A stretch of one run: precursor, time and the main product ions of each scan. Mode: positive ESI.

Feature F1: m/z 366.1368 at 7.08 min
78.035 (4)
92.052 (5)
105.029 (85)
106.034 (13)
107.085 (5)
108.037 (3)
157.097 (4)
163.073 (12)
165.070 (5)
198.982 (4)
201.000 (4)
206.004 (4)
215.010 (3)
215.033 (4)
219.019 (4)
224.109 (3)
233.020 (4)
243.096 (38)
244.089 (3)
253.006 (4)
266.998 (4)
275.034 (3)
366.138 (100)

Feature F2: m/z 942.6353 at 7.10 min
87.041 (5)
89.057 (7)
131.065 (8)
133.083 (40)
135.077 (4)
147.080 (5)
165.088 (5)
167.100 (4)
175.091 (6)
177.108 (26)
219.122 (5)
221.137 (8)
247.204 (17)
248.209 (4)
255.163 (3)
265.158 (3)
273.223 (4)
283.171 (3)
289.251 (6)
291.228 (26)
292.229 (4)
307.175 (3)
309.188 (4)
317.243 (4)
327.197 (4)
335.251 (8)
341.300 (7)
353.215 (5)
365.137 (8)
369.164 (3)
371.233 (3)
397.232 (3)
565.308 (3)
925.608 (20)
926.609 (12)
942.639 (100)

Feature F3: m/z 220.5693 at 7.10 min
105.029 (87)
105.065 (5)
105.098 (7)
106.027 (5)
107.037 (6)
120.035 (6)
130.956 (4)
137.048 (4)
147.975 (5)
149.010 (8)
160.986 (40)
161.013 (6)
161.993 (6)
162.972 (4)
163.028 (4)
163.074 (11)
177.016 (4)
178.998 (34)
180.003 (4)
181.034 (6)
182.992 (7)
184.000 (24)
189.037 (5)
197.010 (42)
197.047 (6)
198.017 (8)
202.011 (6)
215.020 (100)
216.019 (12)
217.061 (5)
219.013 (11)

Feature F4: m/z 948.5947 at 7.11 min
89.055 (3)
105.029 (2)
117.086 (7)
192.088 (2)
233.180 (2)
249.152 (2)
256.040 (3)
266.286 (2)
326.187 (4)
336.169 (2)
365.133 (10)
366.133 (3)
427.357 (2)
444.891 (2)
445.192 (3)
496.735 (2)
525.232 (2)
525.268 (2)
579.847 (2)
585.750 (2)
600.872 (2)
603.045 (2)
603.326 (3)
606.004 (2)
607.275 (3)
607.328 (2)
651.304 (2)
675.280 (3)
676.792 (3)
795.827 (3)
856.367 (2)
944.620 (10)
945.639 (4)
946.510 (3)
946.597 (3)
948.598 (100)

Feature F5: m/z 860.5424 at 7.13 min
105.027 (2)
131.073 (1)
133.082 (4)
153.066 (1)
163.071 (3)
167.084 (1)
177.109 (4)
180.135 (1)
218.135 (1)
221.140 (1)
255.269 (3)
256.154 (1)
263.195 (2)
274.223 (1)
286.144 (2)
382.211 (2)
395.179 (1)
405.092 (2)
452.301 (2)
515.292 (1)
517.301 (2)
517.748 (1)
518.395 (2)
521.196 (1)
529.224 (1)
535.977 (2)
587.118 (1)
591.366 (2)
619.268 (3)
687.085 (1)
690.417 (1)
805.462 (1)
856.598 (2)
857.538 (3)
858.992 (3)
860.543 (100)

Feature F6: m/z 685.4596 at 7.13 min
111.071 (12)
124.074 (12)
127.145 (13)
133.083 (70)
141.161 (13)
163.074 (46)
165.087 (14)
167.104 (13)
177.110 (92)
210.117 (15)
211.126 (14)
213.112 (16)
239.146 (20)
261.217 (20)
262.222 (13)
265.164 (14)
303.264 (25)
305.250 (71)
340.217 (15)
341.265 (33)
343.225 (14)
350.275 (15)
353.223 (14)
362.119 (16)
365.134 (34)
366.142 (15)
385.212 (19)
441.267 (12)
451.230 (12)
495.258 (18)
511.776 (21)
671.494 (22)
676.941 (14)
683.432 (100)
683.489 (21)
685.459 (51)

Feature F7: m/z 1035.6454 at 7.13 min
133.084 (6)
135.089 (4)
151.076 (5)
175.095 (4)
177.109 (7)
217.150 (4)
255.159 (7)
323.249 (4)
365.132 (17)
366.145 (4)
369.187 (4)
411.139 (4)
493.779 (4)
553.207 (9)
675.321 (5)
682.274 (4)
691.312 (26)
692.321 (16)
693.315 (12)
694.324 (6)
695.350 (4)
695.405 (4)
698.273 (4)
709.332 (16)
710.325 (10)
711.215 (4)
712.330 (6)
721.302 (5)
723.303 (4)
737.288 (4)
882.775 (5)
1030.731 (4)
1031.677 (6)
1032.685 (11)
1033.654 (7)
1035.637 (100)

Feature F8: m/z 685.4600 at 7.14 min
89.053 (22)
133.082 (100)
134.085 (14)
163.073 (39)
165.083 (22)
175.093 (28)
177.109 (78)
179.128 (11)
209.115 (18)
210.121 (15)
219.119 (32)
221.137 (35)
255.156 (18)
261.221 (35)
283.170 (22)
291.231 (11)
295.088 (11)
305.246 (45)
327.197 (26)
341.262 (16)
343.221 (11)
344.318 (17)
362.126 (22)
363.130 (23)
365.132 (46)
366.136 (24)
367.136 (13)
368.147 (18)
427.106 (21)
451.231 (13)
495.245 (12)
676.942 (14)
677.446 (19)
683.337 (22)
683.431 (92)
683.904 (13)

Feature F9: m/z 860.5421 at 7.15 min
89.056 (2)
133.081 (6)
141.086 (2)
143.091 (2)
163.061 (2)
178.117 (2)
185.122 (2)
193.051 (2)
221.145 (2)
302.272 (2)
325.139 (2)
365.135 (6)
366.138 (2)
371.290 (2)
401.160 (2)
409.687 (2)
413.206 (2)
484.321 (2)
492.195 (2)
498.101 (2)
510.357 (2)
514.346 (2)
515.168 (3)
518.249 (2)
519.250 (2)
520.337 (2)
539.040 (3)
564.329 (2)
599.252 (2)
687.928 (2)
765.401 (2)
856.597 (2)
857.547 (3)
857.593 (2)
858.961 (2)
860.543 (100)

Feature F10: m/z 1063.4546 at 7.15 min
298.173 (2)
365.133 (9)
366.136 (2)
453.316 (3)
721.308 (100)
721.626 (2)
722.217 (3)
722.310 (34)
722.642 (4)
723.191 (2)
723.304 (11)
724.313 (4)
725.283 (2)
739.322 (47)
740.313 (18)
740.517 (2)
741.311 (6)
904.551 (2)
1059.693 (6)
1060.702 (14)
1061.719 (5)
1063.442 (3)

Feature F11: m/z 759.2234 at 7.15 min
99.075 (3)
165.087 (4)
173.118 (3)
192.097 (3)
241.219 (7)
242.214 (3)
293.208 (4)
301.034 (4)
305.239 (3)
371.222 (3)
381.094 (12)
383.131 (3)
385.125 (3)
385.228 (3)
399.111 (20)
400.112 (9)
414.143 (3)
417.074 (23)
417.211 (12)
418.079 (4)
418.124 (3)
418.228 (5)
419.077 (7)
428.224 (3)
435.086 (100)
436.090 (12)
437.088 (25)
453.100 (3)
454.109 (3)
463.088 (9)
481.099 (3)
731.420 (3)
733.365 (3)
756.459 (19)
756.961 (29)
757.459 (8)

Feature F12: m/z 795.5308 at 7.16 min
89.054 (5)
133.080 (23)
147.080 (4)
163.075 (6)
175.094 (7)
175.107 (7)
177.109 (29)
194.135 (4)
218.118 (4)
219.118 (5)
261.223 (5)
265.167 (5)
280.293 (4)
291.226 (9)
292.231 (4)
331.280 (5)
335.258 (8)
341.304 (6)
343.154 (4)
365.135 (16)
397.228 (5)
409.271 (5)
434.309 (7)
451.172 (8)
452.311 (100)
453.314 (30)
453.708 (27)
454.313 (8)
455.222 (15)
626.002 (4)
774.584 (6)
791.590 (11)
792.597 (10)
793.525 (21)
793.609 (6)
795.542 (82)

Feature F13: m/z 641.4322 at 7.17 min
89.056 (18)
117.085 (14)
121.061 (14)
132.056 (9)
133.082 (45)
144.073 (8)
146.092 (9)
163.074 (37)
165.098 (11)
167.100 (11)
175.099 (11)
177.107 (55)
188.100 (17)
191.102 (13)
207.137 (9)
221.139 (19)
254.133 (9)
255.160 (11)
261.214 (21)
263.195 (15)
276.148 (10)
301.211 (24)
305.244 (41)
309.193 (12)
349.266 (24)
353.216 (9)
365.133 (56)
382.109 (11)
383.113 (13)
443.346 (13)
459.266 (9)
632.917 (10)
639.292 (13)
639.342 (12)
639.400 (100)
641.437 (28)

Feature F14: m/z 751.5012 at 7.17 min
89.055 (11)
131.065 (15)
133.083 (33)
163.071 (12)
165.089 (10)
167.102 (5)
175.091 (10)
177.110 (31)
178.118 (6)
211.126 (6)
219.116 (7)
221.038 (5)
221.133 (19)
235.123 (10)
247.201 (10)
291.231 (20)
305.242 (17)
306.247 (5)
309.190 (7)
317.250 (8)
335.253 (7)
362.127 (8)
365.129 (17)
408.717 (5)
409.160 (10)
411.127 (100)
411.208 (6)
412.132 (17)
413.136 (14)
439.089 (5)
451.230 (5)
539.263 (5)
618.557 (6)
747.555 (8)
749.432 (11)
749.492 (33)

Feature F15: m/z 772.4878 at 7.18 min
89.057 (3)
117.088 (3)
133.080 (4)
141.049 (2)
163.070 (5)
166.086 (2)
177.105 (8)
202.122 (2)
227.127 (2)
261.219 (3)
291.235 (2)
292.237 (3)
304.100 (2)
305.257 (2)
309.190 (4)
321.171 (2)
365.133 (42)
366.132 (7)
367.137 (2)
399.110 (6)
400.106 (3)
417.116 (3)
427.104 (40)
428.109 (17)
429.112 (7)
432.215 (4)
432.712 (4)
433.044 (3)
433.247 (3)
445.116 (23)
446.122 (13)
460.252 (2)
591.369 (2)
769.488 (3)
770.462 (3)
772.486 (100)

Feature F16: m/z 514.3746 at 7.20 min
89.054 (23)
97.092 (9)
105.029 (39)
106.033 (18)
133.082 (100)
134.083 (11)
144.069 (9)
145.098 (9)
163.072 (80)
166.086 (21)
173.073 (24)
177.107 (43)
199.122 (13)
215.019 (12)
221.136 (24)
239.103 (9)
252.071 (9)
283.181 (9)
288.233 (10)
289.169 (11)
301.104 (13)
315.277 (11)
333.176 (11)
341.122 (9)
362.124 (78)
375.186 (9)
399.109 (18)
400.108 (9)
459.281 (13)
482.800 (12)
495.400 (11)
503.135 (65)
504.137 (31)
505.137 (9)
507.316 (9)

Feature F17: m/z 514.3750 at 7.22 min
87.037 (12)
89.056 (42)
105.030 (15)
117.085 (32)
133.081 (100)
144.072 (10)
163.073 (48)
175.106 (17)
177.108 (93)
178.111 (27)
209.056 (11)
210.118 (10)
221.138 (27)
231.141 (12)
239.146 (15)
245.136 (13)
283.173 (10)
301.109 (16)
302.108 (13)
327.199 (25)
333.184 (21)
340.719 (12)
362.123 (60)
365.136 (18)
375.193 (13)
399.108 (27)
406.251 (10)
441.266 (9)
487.162 (10)
495.396 (10)
495.429 (10)
503.138 (33)
504.138 (12)
512.319 (10)

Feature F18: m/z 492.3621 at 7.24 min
89.053 (40)
102.063 (9)
105.031 (8)
117.086 (9)
131.063 (8)
133.081 (89)
133.110 (10)
157.069 (9)
163.072 (10)
164.072 (13)
166.095 (10)
177.108 (100)
195.099 (9)
197.100 (8)
202.085 (10)
221.136 (28)
265.162 (18)
277.278 (8)
283.173 (11)
284.171 (13)
319.197 (10)
362.121 (8)
365.127 (9)
375.196 (20)
397.242 (8)
425.137 (8)
457.314 (10)
459.279 (8)
489.285 (10)

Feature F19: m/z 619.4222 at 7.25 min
89.054 (20)
103.071 (8)
121.057 (11)
131.068 (14)
133.083 (40)
163.072 (18)
164.076 (13)
173.105 (7)
175.091 (14)
177.109 (30)
191.100 (10)
209.111 (11)
211.129 (8)
221.128 (9)
247.201 (12)
261.107 (11)
261.215 (21)
276.156 (8)
279.152 (12)
291.233 (26)
303.216 (13)
305.245 (18)
321.236 (82)
322.233 (11)
331.261 (9)
335.263 (13)
338.117 (9)
341.230 (9)
349.275 (11)
365.136 (100)
366.135 (16)
381.128 (12)
583.452 (12)
616.494 (13)
617.345 (19)
617.419 (61)

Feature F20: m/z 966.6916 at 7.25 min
87.036 (6)
117.083 (10)
133.080 (45)
143.080 (7)
149.098 (6)
157.118 (5)
161.115 (5)
175.093 (13)
177.107 (33)
183.206 (7)
195.101 (7)
221.135 (11)
227.232 (10)
233.128 (7)
258.150 (5)
271.257 (23)
282.147 (9)
283.180 (5)
309.192 (6)
325.179 (5)
335.255 (8)
365.131 (14)
369.218 (6)
459.732 (10)
477.246 (5)
479.260 (5)
519.263 (7)
548.814 (6)
765.293 (5)
771.433 (6)
792.453 (7)
949.655 (18)
950.650 (15)
951.679 (7)
963.621 (10)
966.689 (100)

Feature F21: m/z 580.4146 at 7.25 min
87.037 (13)
89.054 (26)
113.127 (10)
117.085 (12)
133.082 (100)
149.057 (22)
161.114 (16)
163.069 (10)
175.086 (10)
177.109 (85)
199.089 (22)
200.126 (10)
209.114 (11)
221.133 (30)
235.129 (18)
261.215 (9)
265.159 (11)
271.252 (16)
283.167 (25)
287.145 (10)
293.213 (14)
301.137 (22)
305.246 (9)
311.196 (9)
327.189 (12)
347.215 (10)
348.115 (10)
349.198 (10)
365.139 (21)
366.133 (19)
375.196 (12)
377.217 (10)
419.230 (10)
441.265 (10)
451.216 (15)
574.875 (10)

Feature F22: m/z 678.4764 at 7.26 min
177.108 (2)
247.204 (3)
291.227 (3)
337.102 (37)
338.105 (6)
365.133 (100)
366.136 (18)

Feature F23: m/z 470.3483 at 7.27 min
89.056 (26)
99.075 (6)
111.112 (9)
123.069 (6)
128.146 (7)
131.069 (8)
133.081 (100)
144.074 (7)
163.077 (14)
166.088 (6)
173.123 (6)
177.109 (20)
178.110 (7)
205.158 (6)
210.115 (6)
221.135 (18)
239.148 (19)
245.108 (6)
261.105 (7)
283.173 (18)
287.153 (9)
309.186 (6)
319.187 (5)
353.226 (7)
357.273 (7)
365.134 (11)
381.096 (8)

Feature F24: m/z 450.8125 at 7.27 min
89.051 (41)
95.083 (19)
131.060 (17)
133.083 (61)
134.078 (20)
149.058 (21)
166.080 (21)
177.106 (100)
195.078 (19)
202.111 (18)
204.181 (20)
219.121 (20)
221.137 (45)
226.174 (21)
239.150 (18)
240.077 (32)
241.212 (52)
283.091 (22)
283.167 (45)
333.182 (22)
375.197 (19)
386.261 (19)
404.208 (20)
415.182 (40)
433.197 (96)

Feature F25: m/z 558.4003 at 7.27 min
87.039 (5)
89.055 (15)
89.086 (4)
105.029 (11)
117.084 (8)
131.067 (6)
133.081 (73)
144.070 (7)
149.056 (69)
151.106 (5)
163.071 (100)
177.107 (30)
188.099 (7)
193.082 (32)
210.114 (5)
217.109 (5)
219.121 (6)
221.110 (6)
221.140 (12)
222.137 (11)
239.147 (6)
271.255 (6)
283.173 (8)
289.160 (8)
291.230 (5)
307.264 (5)
309.189 (5)
333.185 (5)
365.156 (21)
379.168 (6)
419.394 (6)
525.292 (5)
530.341 (5)
539.417 (7)
547.324 (5)
549.877 (7)

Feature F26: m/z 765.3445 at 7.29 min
365.133 (100)
366.137 (22)
367.140 (4)
423.196 (38)
424.196 (9)

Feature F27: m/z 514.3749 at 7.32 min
89.056 (22)
117.089 (11)
124.079 (5)
127.145 (6)
131.069 (4)
133.082 (100)
134.085 (14)
135.097 (7)
144.071 (13)
149.058 (6)
155.096 (9)
177.107 (41)
188.097 (10)
193.102 (4)
199.120 (7)
221.136 (19)
222.140 (7)
233.072 (9)
239.145 (11)
265.159 (15)
271.259 (6)
283.172 (15)
309.190 (5)
333.185 (13)
341.304 (5)
375.202 (7)
377.210 (14)
397.245 (4)
417.242 (5)
419.229 (6)
479.238 (5)

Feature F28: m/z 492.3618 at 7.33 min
89.055 (21)
102.062 (5)
111.112 (7)
113.127 (5)
124.079 (5)
127.148 (3)
131.065 (6)
133.081 (100)
134.095 (3)
155.095 (5)
166.090 (4)
177.108 (56)
178.111 (3)
183.208 (5)
221.136 (19)
239.144 (5)
241.216 (3)
265.159 (5)
283.177 (8)
289.163 (5)
301.216 (3)
309.187 (3)
333.186 (9)
353.218 (3)
371.233 (6)
377.218 (5)
378.215 (4)
384.233 (4)
385.254 (4)
415.253 (3)
419.224 (8)
459.283 (5)
481.254 (6)

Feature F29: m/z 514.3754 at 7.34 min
87.039 (6)
89.052 (9)
113.127 (8)
117.090 (7)
131.067 (9)
133.082 (100)
141.158 (5)
175.094 (5)
177.109 (85)
183.207 (7)
188.097 (6)
199.119 (7)
221.136 (30)
222.138 (7)
227.237 (7)
239.142 (7)
265.162 (9)
271.260 (11)
283.174 (12)
289.164 (7)
327.202 (9)
333.185 (11)
341.305 (6)
353.215 (9)
375.190 (7)
377.213 (6)
406.248 (9)
406.751 (6)
511.285 (5)

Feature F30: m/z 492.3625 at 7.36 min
89.056 (34)
102.062 (6)
124.078 (7)
133.082 (100)
134.085 (9)
149.057 (11)
155.099 (20)
166.083 (7)
175.092 (6)
177.109 (73)
188.103 (8)
199.122 (22)
221.135 (36)
232.130 (6)
239.145 (8)
265.160 (11)
271.257 (6)
283.170 (17)
289.160 (7)
315.284 (10)
327.195 (6)
333.185 (14)
354.225 (7)
371.225 (9)
375.195 (13)
377.211 (10)
386.226 (6)
419.226 (9)
421.233 (8)
459.280 (7)
489.350 (7)

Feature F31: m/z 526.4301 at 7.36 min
87.038 (2)
104.103 (18)
111.110 (2)
113.125 (3)
124.994 (7)
133.082 (11)
149.054 (6)
177.110 (6)
184.070 (100)
185.072 (5)
258.111 (3)
327.196 (5)
328.193 (2)
341.306 (3)
494.813 (2)
506.361 (2)
509.403 (3)
524.368 (7)

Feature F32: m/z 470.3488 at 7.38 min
85.096 (8)
89.055 (40)
113.130 (7)
131.064 (16)
133.082 (100)
134.085 (10)
151.093 (7)
155.092 (9)
175.090 (8)
177.110 (70)
178.113 (10)
183.210 (17)
195.121 (11)
221.134 (40)
222.143 (11)
239.146 (18)
257.249 (7)
261.110 (10)
283.169 (43)
284.173 (7)
309.186 (9)
333.188 (35)
362.223 (9)
371.227 (7)
377.206 (9)
399.304 (8)
419.226 (12)

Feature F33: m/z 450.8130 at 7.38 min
87.039 (10)
89.053 (28)
117.089 (8)
131.067 (11)
133.082 (100)
144.075 (14)
149.056 (21)
177.111 (72)
179.070 (9)
221.135 (32)
239.145 (20)
241.213 (16)
265.165 (12)
283.170 (19)
289.162 (9)
290.167 (11)
333.184 (44)
371.232 (8)
377.210 (14)
399.266 (8)
419.218 (11)
433.195 (9)
437.226 (19)
449.194 (8)

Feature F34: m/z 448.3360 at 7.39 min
80.050 (6)
85.098 (7)
89.055 (42)
102.066 (9)
115.072 (8)
124.080 (6)
133.082 (100)
146.089 (10)
149.057 (12)
163.069 (14)
177.108 (87)
221.133 (11)
223.149 (6)
239.147 (8)
249.145 (6)
265.158 (6)
271.261 (6)
283.170 (12)
289.160 (15)
309.189 (10)
331.205 (6)
333.182 (17)
375.203 (6)
379.146 (7)
399.271 (11)
415.251 (7)
419.228 (12)
437.229 (10)
445.343 (9)

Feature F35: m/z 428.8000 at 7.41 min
89.055 (25)
89.071 (11)
95.081 (29)
119.043 (17)
133.081 (100)
149.055 (20)
177.108 (88)
183.069 (12)
205.088 (18)
221.135 (28)
251.088 (13)
283.175 (22)
289.161 (18)
324.319 (16)
335.192 (31)
353.196 (16)
375.199 (11)
393.201 (13)
393.303 (11)
399.269 (18)
426.358 (15)
427.281 (13)

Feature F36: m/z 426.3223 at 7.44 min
89.055 (45)
95.045 (11)
95.103 (12)
97.096 (13)
111.113 (11)
117.087 (16)
133.083 (100)
134.086 (17)
136.116 (11)
143.104 (11)
145.095 (11)
155.092 (11)
177.109 (59)
201.164 (11)
207.148 (11)
228.053 (12)
239.147 (29)
240.101 (12)
241.111 (11)
265.160 (12)
301.138 (21)
302.144 (23)
309.188 (17)
318.193 (17)
329.340 (12)
330.175 (11)
333.182 (34)
371.202 (11)
377.221 (11)
406.266 (11)
423.177 (17)
424.179 (92)

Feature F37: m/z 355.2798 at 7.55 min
95.012 (4)
105.064 (5)
119.085 (8)
134.083 (5)
137.008 (8)
147.043 (4)
157.097 (6)
159.109 (7)
161.024 (5)
161.061 (4)
165.059 (6)
166.048 (4)
173.067 (8)
225.134 (5)
247.156 (6)
253.072 (5)
259.047 (4)
264.201 (5)
265.202 (5)
277.120 (6)
277.223 (4)
282.265 (5)
292.809 (4)
301.193 (4)
305.142 (7)
306.124 (4)
311.117 (5)
321.205 (5)
331.214 (4)
337.087 (4)
337.228 (5)
339.223 (5)
353.198 (4)
353.257 (5)
355.280 (100)

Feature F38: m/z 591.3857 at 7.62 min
95.081 (2)
108.088 (3)
111.075 (2)
120.059 (4)
121.102 (2)
135.039 (2)
150.062 (2)
173.077 (2)
179.167 (2)
197.112 (2)
227.179 (3)
249.150 (2)
255.114 (3)
262.980 (2)
269.164 (2)
273.225 (2)
283.164 (2)
291.192 (2)
295.036 (2)
303.075 (2)
303.285 (2)
321.128 (2)
337.100 (7)
355.272 (2)
364.171 (2)
411.359 (3)
437.226 (2)
473.308 (2)
477.083 (2)
485.211 (2)
531.374 (2)
537.407 (2)
547.638 (2)
548.358 (3)
589.394 (32)
591.385 (100)

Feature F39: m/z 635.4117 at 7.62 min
85.015 (2)
91.044 (2)
95.079 (2)
105.029 (2)
149.054 (5)
154.082 (2)
155.104 (2)
156.104 (3)
163.122 (2)
165.083 (2)
171.107 (2)
195.058 (3)
227.129 (2)
230.126 (2)
235.142 (2)
247.146 (2)
247.199 (2)
261.140 (3)
325.139 (2)
325.221 (2)
337.103 (27)
338.109 (7)
339.109 (3)
365.132 (8)
451.231 (2)
509.354 (2)
537.282 (2)
564.343 (2)
575.419 (4)
591.138 (2)
591.367 (6)
611.299 (2)
632.417 (11)
633.288 (2)
633.419 (40)
635.409 (100)

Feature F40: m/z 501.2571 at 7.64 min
158.979 (3)
181.044 (2)
215.041 (19)
233.047 (2)
240.993 (2)
267.116 (1)
271.068 (3)
287.065 (4)
289.076 (3)
290.092 (1)
315.053 (4)
316.064 (2)
327.128 (5)
343.126 (11)
343.153 (5)
345.142 (4)
345.225 (1)
346.141 (2)
371.120 (24)
372.120 (2)
373.127 (2)
389.127 (6)
399.185 (19)
399.292 (2)
400.192 (3)
401.201 (8)
402.218 (2)
427.189 (7)
428.187 (3)
443.328 (3)
445.194 (31)
446.203 (8)
447.198 (2)
459.295 (2)
485.336 (3)
501.257 (100)

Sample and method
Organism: Homo sapiens
Instrument: maXis
Study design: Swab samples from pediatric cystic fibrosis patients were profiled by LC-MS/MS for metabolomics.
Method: maXis LC-MS/MS
Clinical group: pediatric cystic fibrosis
Project: Pediatric CF samples
Accession: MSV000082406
